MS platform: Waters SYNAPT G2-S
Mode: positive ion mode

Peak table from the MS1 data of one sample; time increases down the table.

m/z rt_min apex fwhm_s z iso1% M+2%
269.911 0.37 1.6e3 16 - - -
325.056 0.37 5.3e2 16 - - -
169.061 0.77 2.5e3 24 - - -
101.060 0.77 2.3e3 24 - - -
314.085 0.77 2.2e3 24 - - -
332.096 0.77 2.1e3 12 - - -
187.058 0.77 2.1e3 20 - - -
219.048 0.77 1.5e3 24 - - -
258.981 0.77 1.1e3 20 - - -
129.067 0.77 9.5e2 17 - - -
156.065 0.85 1.8e3 17 - - -
255.095 0.85 1.7e3 17 - - -
126.055 0.85 1.6e3 20 - - -
187.108 0.85 1.4e3 17 - - -
186.076 0.85 1.0e3 37 - - -
247.140 0.85 6.0e2 17 - - -
201.074 0.90 2.2e3 12 - - -
112.040 0.90 1.6e3 20 - - -
558.238 0.90 1.5e3 15 - - -
250.959 0.90 1.2e3 28 - - -
158.093 0.90 1.1e3 20 - - -
127.051 0.90 1.1e3 28 - - -
244.129 0.90 1.1e3 17 - - -
350.144 0.90 1.0e3 20 - - -
228.085 0.90 1.0e3 32 - - -
288.052 0.90 8.6e2 20 - - -
261.988 0.90 8.5e2 28 - - -
173.961 0.90 7.9e2 40 - - -
159.028 0.90 7.5e2 43 - - -
299.933 0.90 7.4e2 15 - - -
418.131 0.98 2.5e3 15 - - -
231.145 0.98 2.2e3 15 - - -
272.056 0.98 1.9e3 12 - - -
364.063 0.98 1.5e3 15 - - -
279.093 0.98 1.4e3 37 - - -
362.084 0.98 1.2e3 15 - - -
258.110 0.98 8.7e2 28 - - -
190.017 0.98 8.3e2 28 - - -
186.992 0.98 7.9e2 17 - - -
242.983 0.98 6.0e2 20 - - -
220.119 1.04 2.6e3 24 - - -
229.032 1.04 1.6e3 28 - - -
213.124 1.04 1.5e3 32 - - -
197.006 1.04 1.5e3 24 - - -
230.138 1.04 1.4e3 17 - - -
284.075 1.04 1.3e3 24 - - -
376.112 1.04 1.1e3 20 - - -
375.222 1.04 9.6e2 20 - - -
354.129 1.10 2.5e3 17 - - -
274.103 1.10 2.5e3 28 - - -
149.022 1.10 2.2e3 25 - - -
213.036 1.10 1.9e3 12 - - -
353.084 1.10 1.9e3 24 - - -
194.081 1.10 1.6e3 28 - - -
218.049 1.10 1.5e3 16 - - -
310.101 1.10 1.4e3 15 - - -
288.144 1.10 1.4e3 28 - - -
309.083 1.10 5.6e2 53 - - -
366.177 1.18 2.4e3 20 - - -
313.082 1.18 1.9e3 20 - - -
276.180 1.18 1.9e3 23 - - -
154.062 1.18 1.3e3 28 - - -
308.085 1.18 1.2e3 28 - - -
152.058 1.18 1.0e3 41 - - -
406.168 1.18 1.0e3 16 - - -
270.110 1.18 9.8e2 24 - - -
195.112 1.18 8.0e2 23 - - -
156.103 1.18 7.8e2 21 - - -
176.043 1.18 7.8e2 20 - - -
262.099 1.18 6.2e2 36 - - -
156.139 1.24 2.4e3 12 - - -
224.067 1.24 2.3e3 21 - - -
169.134 1.24 1.8e3 25 - - -
269.160 1.24 1.7e3 23 - - -
263.075 1.24 1.6e3 23 - - -
264.976 1.24 1.5e3 16 - - -
199.082 1.24 1.2e3 16 - - -
241.093 1.24 1.1e3 16 - - -
164.107 1.24 1.0e3 25 - - -
182.998 1.24 9.3e2 23 - - -
242.102 1.24 8.0e2 28 - - -
232.987 1.24 4.9e2 28 - - -
139.989 1.24 4.1e2 33 - - -
151.062 1.32 2.6e3 16 - - -
175.048 1.32 2.6e3 16 - - -
199.108 1.32 2.5e3 25 - - -
222.038 1.32 2.4e3 12 - - -
272.111 1.32 1.7e3 21 - - -
143.035 1.32 1.6e3 36 - - -
185.093 1.32 1.5e3 16 - - -
311.124 1.32 1.4e3 20 - - -
213.087 1.32 1.2e3 13 - - -
339.092 1.32 1.2e3 16 - - -
401.068 1.32 6.3e2 23 - - -
225.098 1.32 4.4e2 20 - - -
167.032 1.37 2.8e3 25 - - -
180.982 1.37 2.5e3 21 - - -
137.060 1.37 2.1e3 36 - - -
176.069 1.37 1.7e3 16 - - -
217.017 1.37 1.5e3 16 - - -
187.058 1.37 1.4e3 16 - - -
359.038 1.37 1.2e3 25 - - -
108.045 1.37 1.2e3 48 - - -
327.075 1.37 8.2e2 32 - - -
283.079 1.37 7.4e2 20 - - -
301.076 1.37 7.0e2 20 - - -
189.044 1.37 5.8e2 21 - - -
215.972 1.37 4.9e2 28 - - -
164.987 1.37 4.8e2 32 - - -
205.053 1.45 2.6e3 23 - - -
139.004 1.45 2.3e3 15 - - -
159.065 1.45 2.1e3 15 - - -
243.073 1.45 1.9e3 15 - - -
132.045 1.45 1.9e3 28 - - -
429.097 1.45 1.2e3 12 - - -
287.100 1.45 1.0e3 61 - - -
136.049 1.45 8.0e2 28 - - -
279.094 1.51 2.6e3 98 - - -
201.074 1.51 1.7e3 32 - - -
230.048 1.51 1.7e3 37 - - -
195.912 1.51 1.4e3 20 - - -
190.046 1.51 1.2e3 20 - - -
322.039 1.51 1.1e3 43 - - -
126.972 1.51 8.2e2 25 - - -
151.923 1.51 6.3e2 25 - - -
191.941 1.51 6.0e2 20 - - -
208.944 1.51 4.6e2 20 - - -
159.957 1.51 4.5e2 16 - - -
218.928 1.51 3.8e2 15 - - -
155.083 1.57 2.0e3 12 - - -
244.062 1.57 1.8e3 37 - - -
113.964 1.57 1.6e3 48 - - -
190.934 1.57 1.0e3 32 - - -
209.042 1.57 8.8e2 16 - - -
339.068 1.65 2.7e3 32 - - -
273.059 1.65 2.3e3 12 - - -
307.065 1.65 1.8e3 20 - - -
137.988 1.65 1.6e3 45 - - -
406.095 1.65 1.4e3 23 - - -
413.266 1.65 1.2e3 40 - - -
198.074 1.71 2.7e3 17 - - -
533.240 1.71 1.8e3 17 - - -
124.076 1.79 2.2e3 12 - - -
297.094 1.79 2.1e3 26 - - -
353.084 1.79 2.0e3 25 - - -
401.103 1.79 1.3e3 17 - - -
220.061 1.79 1.3e3 17 - - -
178.087 1.85 2.4e3 29 - - -
183.065 1.85 2.1e3 37 - - -
140.071 1.85 1.7e3 37 - - -
264.086 1.85 1.6e3 17 - - -
301.116 1.85 1.6e3 41 - - -
182.118 1.85 1.4e3 24 - - -
135.044 1.85 1.3e3 37 - - -
151.087 1.93 2.8e3 25 - - -
222.112 1.93 2.5e3 29 - - -
125.060 1.99 2.8e3 24 - - -
326.086 1.99 2.7e3 21 - - -
285.093 1.99 2.6e3 21 - - -
227.140 1.99 2.5e3 26 - - -
367.099 1.99 2.4e3 17 - - -
269.149 1.99 2.3e3 24 - - -
210.076 1.99 2.2e3 34 - - -
187.109 1.99 2.2e3 21 - - -
218.081 1.99 2.2e3 16 - - -
252.123 1.99 1.9e3 45 - - -
164.037 1.99 1.9e3 29 - - -
415.120 1.99 1.9e3 24 - - -
234.076 1.99 1.7e3 50 - - -
304.120 1.99 1.7e3 21 - - -
328.175 2.05 2.3e3 12 - - -
407.094 2.05 2.0e3 29 - - -
240.087 2.05 1.8e3 58 - - -
413.104 2.05 1.8e3 33 - - -
441.137 2.05 1.8e3 62 - - -
471.184 2.05 1.8e3 49 - - -
437.104 2.05 1.7e3 21 - - -
443.152 2.05 1.7e3 78 - - -
410.110 2.05 1.7e3 24 - - -
380.095 2.13 2.0e3 29 - - -
206.081 2.13 1.6e3 50 - - -
173.096 2.13 1.4e3 54 - - -
151.112 2.19 2.5e3 29 - - -
121.102 2.19 2.4e3 61 - - -
161.097 2.19 2.4e3 61 - - -
266.140 2.27 1.5e3 42 - - -
103.056 2.42 2.1e3 21 - - -
251.089 2.42 1.8e3 25 - - -
182.059 2.42 1.8e3 29 - - -
219.101 2.42 1.8e3 62 - - -
255.121 2.42 1.6e3 58 - - -
173.133 2.42 1.4e3 71 - - -
249.074 2.42 1.3e3 41 - - -
191.143 2.42 9.9e2 54 - - -
194.118 2.48 2.4e3 25 - - -
207.138 2.48 2.2e3 46 - - -
351.141 2.48 1.9e3 37 - - -
189.127 2.48 1.4e3 58 - - -
244.097 2.48 1.4e3 33 - - -
161.060 2.54 2.7e3 49 - - -
